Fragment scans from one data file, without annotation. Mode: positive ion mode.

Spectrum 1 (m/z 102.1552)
strong (>30%): 57.0708 85.1019 89.0604
medium (5-30%): 71.0863 84.9605
weak (<5%): 87.0445

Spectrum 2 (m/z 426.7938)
strong (>30%): 184.0743
medium (5-30%): 89.0604
weak (<5%): 57.0708 71.0863 85.1020 133.0869 185.0774 401.2906

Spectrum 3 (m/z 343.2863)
strong (>30%): 98.9625 264.2686

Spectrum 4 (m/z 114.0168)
strong (>30%): 57.0708 84.9604 102.1285
medium (5-30%): 104.1077
weak (<5%): 83.0867 95.0862 98.9628

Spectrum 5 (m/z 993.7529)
strong (>30%): 90.9770 226.9533
medium (5-30%): 106.9513 158.9652 216.9246 242.9272
weak (<5%): 174.9395 218.9218 232.8985

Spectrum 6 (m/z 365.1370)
strong (>30%): 184.0741
weak (<5%): 57.0707

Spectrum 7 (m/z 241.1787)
strong (>30%): 84.9603

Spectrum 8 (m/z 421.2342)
strong (>30%): 57.0707 71.0863 84.9603 102.1284 401.2909
medium (5-30%): 83.0865 146.9830
weak (<5%): 321.2129 421.2354

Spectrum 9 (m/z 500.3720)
strong (>30%): 57.0708 89.0604 102.1285 133.0868 401.2912 445.3167 489.3438
medium (5-30%): 71.0862 84.9605 85.1020 177.1131
weak (<5%): 83.0863 146.9833 321.2130

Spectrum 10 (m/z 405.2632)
strong (>30%): 184.0742
weak (<5%): 185.0777

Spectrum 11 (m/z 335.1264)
strong (>30%): 84.9607 102.1285
medium (5-30%): 69.0707
weak (<5%): 58.0673

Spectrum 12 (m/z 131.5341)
strong (>30%): 57.0708 89.0605 102.1285
medium (5-30%): 71.0863 85.1017 86.0971 104.1073
weak (<5%): 83.0862

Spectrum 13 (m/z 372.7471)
strong (>30%): 184.0742
weak (<5%): 185.0774

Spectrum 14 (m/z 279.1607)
strong (>30%): 81.0705 104.1076
medium (5-30%): 97.1027 103.1327 149.0243

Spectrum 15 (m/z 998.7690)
strong (>30%): 90.9770 226.9533
medium (5-30%): 106.9513 158.9652 242.9272
weak (<5%): 174.9395

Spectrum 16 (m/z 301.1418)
strong (>30%): 84.9605
medium (5-30%): 104.1076
weak (<5%): 149.0254 301.1412

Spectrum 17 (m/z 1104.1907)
strong (>30%): 706.5404 729.5270
medium (5-30%): 545.4522 703.5775

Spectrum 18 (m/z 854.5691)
strong (>30%): 706.5414 725.5579 832.5866
medium (5-30%): 703.5739 729.5259 854.5657

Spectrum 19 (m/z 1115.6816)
strong (>30%): 184.0742
weak (<5%): 57.0708 89.0605 133.0867 185.0775

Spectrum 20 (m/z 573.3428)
strong (>30%): 184.0742
weak (<5%): 57.0708 89.0605 133.0867 185.0775

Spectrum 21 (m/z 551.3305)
strong (>30%): 283.2644 489.3456
medium (5-30%): 69.0705 90.0636 478.3322
weak (<5%): 109.1023 319.1960 504.3483

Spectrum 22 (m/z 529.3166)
strong (>30%): 69.0706 95.0863 445.3185
medium (5-30%): 321.2131 362.2791 445.3764
weak (<5%): 67.0562 99.9698

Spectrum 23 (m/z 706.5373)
strong (>30%): 706.5405
medium (5-30%): 545.4535 649.5234 650.5232 667.4839
weak (<5%): 351.1305

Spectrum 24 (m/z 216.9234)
strong (>30%): 80.9486 96.9225
medium (5-30%): 82.9457 98.9198 112.8963 216.9246
weak (<5%): 120.0045 150.0148 177.0262 206.8954

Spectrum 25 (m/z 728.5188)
strong (>30%): 184.0741
weak (<5%): 89.0603 133.0869 185.0776

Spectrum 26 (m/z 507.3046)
strong (>30%): 86.0972
medium (5-30%): 69.0705 95.0865 104.1075 361.2758 445.3180

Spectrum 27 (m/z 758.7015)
strong (>30%): 184.0741
weak (<5%): 57.0707 89.0605 133.0870 185.0775

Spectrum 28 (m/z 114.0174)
strong (>30%): 83.0863 95.0865
medium (5-30%): 98.9629 109.1017

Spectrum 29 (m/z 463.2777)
strong (>30%): 184.0742
weak (<5%): 57.0707 185.0775

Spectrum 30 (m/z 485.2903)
strong (>30%): 95.0866
medium (5-30%): 233.1928 319.2010 321.2111

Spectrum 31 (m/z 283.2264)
strong (>30%): 184.0741
weak (<5%): 57.0707 133.0868 185.0776

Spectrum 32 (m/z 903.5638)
strong (>30%): 577.3975
medium (5-30%): 95.0869 233.1896 321.2125 520.3289 564.3549 833.5914
weak (<5%): 340.2933 498.8137 586.3626 586.8658 729.5264 835.6046 855.5753

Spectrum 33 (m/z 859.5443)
strong (>30%): 97.1020 728.5244 771.4918 772.5764 815.5251 816.5211 859.5450
medium (5-30%): 351.1327

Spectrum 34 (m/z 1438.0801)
strong (>30%): 184.0742
weak (<5%): 57.0707 89.0605 185.0776

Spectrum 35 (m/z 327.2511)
strong (>30%): 58.0672 97.1027 319.1978
medium (5-30%): 234.1904 311.2910
weak (<5%): 265.2727

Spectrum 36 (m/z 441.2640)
strong (>30%): 319.1978 351.1326
medium (5-30%): 265.2727

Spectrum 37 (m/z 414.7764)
strong (>30%): 58.0671 69.0705 84.9601 95.0866
medium (5-30%): 319.1983 321.2148 401.2863
weak (<5%): 175.0967 340.2917

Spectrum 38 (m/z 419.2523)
strong (>30%): 184.0741
weak (<5%): 57.0707 89.0604 185.0775

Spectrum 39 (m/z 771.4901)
strong (>30%): 71.0863 489.3451 605.5502 727.4676 771.4933
medium (5-30%): 284.2672 361.2766 478.3334 706.5402 710.4802
weak (<5%): 319.1987 364.2625 575.5054 725.5538

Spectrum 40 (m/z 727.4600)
strong (>30%): 177.1133 683.4390 727.4665
medium (5-30%): 534.3702 606.5552 639.4112
weak (<5%): 707.5466 725.5468

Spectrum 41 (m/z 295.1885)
strong (>30%): 83.0866
medium (5-30%): 109.1025

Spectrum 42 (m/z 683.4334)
strong (>30%): 639.4123 683.4395
medium (5-30%): 595.3856

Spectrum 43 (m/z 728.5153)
strong (>30%): 639.4127 683.4396
medium (5-30%): 84.9611 706.5398
weak (<5%): 90.0621 319.2000

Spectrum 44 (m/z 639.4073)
strong (>30%): 595.3866 639.4131
medium (5-30%): 98.9627 551.3597

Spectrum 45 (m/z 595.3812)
strong (>30%): 551.3582 595.3867
medium (5-30%): 507.3347
weak (<5%): 98.9627

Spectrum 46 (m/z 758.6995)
strong (>30%): 184.0741
weak (<5%): 89.0603 133.0869 185.0775

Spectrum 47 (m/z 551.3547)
strong (>30%): 507.3346 551.3588
weak (<5%): 463.3078

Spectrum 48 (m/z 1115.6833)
strong (>30%): 177.1135 551.3589 577.3990 709.4788 753.5027 758.5713 808.5859
medium (5-30%): 84.9607 104.1075 357.1498 445.3179 507.3347 533.3707 542.3433 577.5175 599.4994 603.5355 732.5575 749.5085 804.5549 811.6061 1039.6486

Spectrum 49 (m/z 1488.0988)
strong (>30%): 133.0867
medium (5-30%): 87.0448 177.1134 277.2186 283.2643 507.3349 551.3588 595.3879
weak (<5%): 706.5405 1488.1083

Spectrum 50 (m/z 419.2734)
strong (>30%): 177.1134
medium (5-30%): 278.2209

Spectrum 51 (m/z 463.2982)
strong (>30%): 184.0741
weak (<5%): 89.0604 133.0867 185.0775

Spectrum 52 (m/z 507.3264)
strong (>30%): 84.9605 278.2209 463.3030

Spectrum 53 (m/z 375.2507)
strong (>30%): 57.0708 86.0973
medium (5-30%): 177.1132 184.1112

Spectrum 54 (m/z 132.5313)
strong (>30%): 55.0551 59.0504

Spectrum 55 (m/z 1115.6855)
strong (>30%): 184.0742
weak (<5%): 89.0603 185.0775

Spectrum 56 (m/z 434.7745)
strong (>30%): 89.0604 133.0868
medium (5-30%): 71.0862 87.0447 177.1135
weak (<5%): 361.2740

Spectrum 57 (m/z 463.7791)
strong (>30%): 184.0741
weak (<5%): 89.0604 185.0775

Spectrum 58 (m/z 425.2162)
strong (>30%): 184.0742
weak (<5%): 89.0605 185.0774

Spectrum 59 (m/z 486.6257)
strong (>30%): 184.0742
weak (<5%): 89.0604 185.0774

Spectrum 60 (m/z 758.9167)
strong (>30%): 184.0742
weak (<5%): 89.0604 185.0774
